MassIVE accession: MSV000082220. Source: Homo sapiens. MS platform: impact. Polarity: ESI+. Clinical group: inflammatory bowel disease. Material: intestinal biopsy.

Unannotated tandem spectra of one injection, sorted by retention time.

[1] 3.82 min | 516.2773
89.0585  2
513.2758  8
513.7687  6
514.2885  2
516.2777  100

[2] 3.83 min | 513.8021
133.0843  100

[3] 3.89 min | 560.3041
89.0600  1
133.0851  2
144.0741  1
177.1114  2
557.2997  7
557.7930  7
558.2974  2
560.3052  100

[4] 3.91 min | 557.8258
557.2922  100
557.8136  37

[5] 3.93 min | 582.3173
89.0593  1
133.0826  2
144.0729  2
166.0875  3
177.1080  1
558.0129  2
579.3030  4
579.8129  4
580.3083  2
582.3171  100

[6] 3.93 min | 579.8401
133.0828  100
177.1093  52

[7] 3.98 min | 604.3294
133.0845  5
601.3221  12
601.8217  3
602.3232  2
604.3313  100

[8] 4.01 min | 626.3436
478.9897  4
541.0034  11
623.0255  100
624.0291  27
626.3416  16

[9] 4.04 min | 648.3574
89.0591  10
129.1017  8
133.0851  6
144.0754  5
177.1101  8
645.8480  7
648.3569  100

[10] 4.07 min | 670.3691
133.0850  5
144.0744  4
166.0913  4
177.1105  4
622.0214  8
667.3562  5
667.8637  5
670.3693  100

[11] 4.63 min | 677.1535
73.0290  5
80.0538  17
87.0442  4
89.0588  62
90.0627  4
102.0660  40
117.0887  7
124.0791  54
133.0841  100
134.0885  8
137.0637  5
144.0749  17
146.0920  21
155.0971  9
166.0883  11
168.1031  8
177.1097  40
188.1008  4
190.1172  5
221.1348  9

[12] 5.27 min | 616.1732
133.0842  10
144.0772  6
352.9459  5
393.9677  10
413.9689  9
455.9832  7
475.9853  6
477.9835  16
540.0038  30
557.1553  35
558.0099  13
558.1563  12
616.1705  100

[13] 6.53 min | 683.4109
73.0273  5
133.0833  5
144.0747  5
680.8887  6
683.4027  100

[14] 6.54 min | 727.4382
133.0841  7
247.2000  5
291.2323  5
407.1936  5
724.4231  4
724.9305  6
725.4511  4
727.4291  100

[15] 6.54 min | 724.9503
451.2202  100

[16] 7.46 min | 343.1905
71.9511  4
128.9822  4
151.0041  4
153.0210  5
165.0179  5
183.0314  5
189.0364  3
211.0620  7
343.1915  100

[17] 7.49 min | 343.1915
319.1947  5
321.2256  7
337.2023  6
343.1921  100

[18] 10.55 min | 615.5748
615.5729  100

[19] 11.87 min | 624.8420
158.9613  9
216.9190  6
218.9160  4
226.9494  8
539.9968  12
558.0134  4
622.0226  100
623.0256  17
